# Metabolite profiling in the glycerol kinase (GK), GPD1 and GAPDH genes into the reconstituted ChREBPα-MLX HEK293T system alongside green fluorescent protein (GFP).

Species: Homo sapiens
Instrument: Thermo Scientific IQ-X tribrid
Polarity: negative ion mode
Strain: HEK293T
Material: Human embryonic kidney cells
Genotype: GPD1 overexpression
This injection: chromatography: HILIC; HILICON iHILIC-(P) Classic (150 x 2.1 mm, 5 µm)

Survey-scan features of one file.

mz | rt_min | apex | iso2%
116.928 | 1.48 | 1.9e5 | -
273.098 | 1.48 | 1.7e5 | -
253.144 | 1.48 | 1.7e5 | -
204.913 | 1.48 | 1.6e5 | -
229.144 | 1.48 | 1.6e5 | -
96.960 | 1.48 | 1.2e5 | -
156.067 | 1.48 | 1.2e5 | -
215.129 | 1.48 | 1.2e5 | -
255.233 | 1.48 | 1.1e5 | -
227.165 | 1.48 | 1.1e5 | -
160.949 | 1.48 | 1.0e5 | -
115.004 | 1.48 | 9.8e4 | -
255.160 | 1.48 | 9.6e4 | -
182.931 | 1.48 | 7.8e4 | -
209.155 | 1.48 | 7.5e4 | -
191.071 | 1.48 | 7.0e4 | -
269.176 | 1.48 | 6.4e4 | -
165.056 | 1.48 | 6.3e4 | -
227.202 | 1.48 | 4.6e4 | -
138.020 | 1.48 | 2.6e4 | -
122.025 | 1.48 | 2.5e4 | -
200.093 | 1.50 | 1.6e5 | -
234.077 | 1.50 | 1.5e5 | -
156.103 | 1.50 | 1.1e5 | -
199.134 | 1.50 | 1.1e5 | -
498.289 | 1.50 | 9.4e4 | -
211.134 | 1.50 | 8.5e4 | -
229.181 | 1.50 | 6.9e4 | -
283.155 | 1.50 | 6.5e4 | -
297.134 | 1.50 | 5.9e4 | -
283.264 | 1.50 | 5.3e4 | -
183.139 | 1.50 | 5.1e4 | -
281.139 | 1.50 | 4.5e4 | -
223.097 | 1.50 | 4.4e4 | -
267.160 | 1.50 | 2.7e4 | -
154.998 | 1.50 | 2.2e4 | -
211.097 | 1.53 | 2.0e5 | -
227.129 | 1.53 | 1.6e5 | -
178.027 | 1.53 | 1.1e5 | -
239.129 | 1.53 | 1.0e5 | -
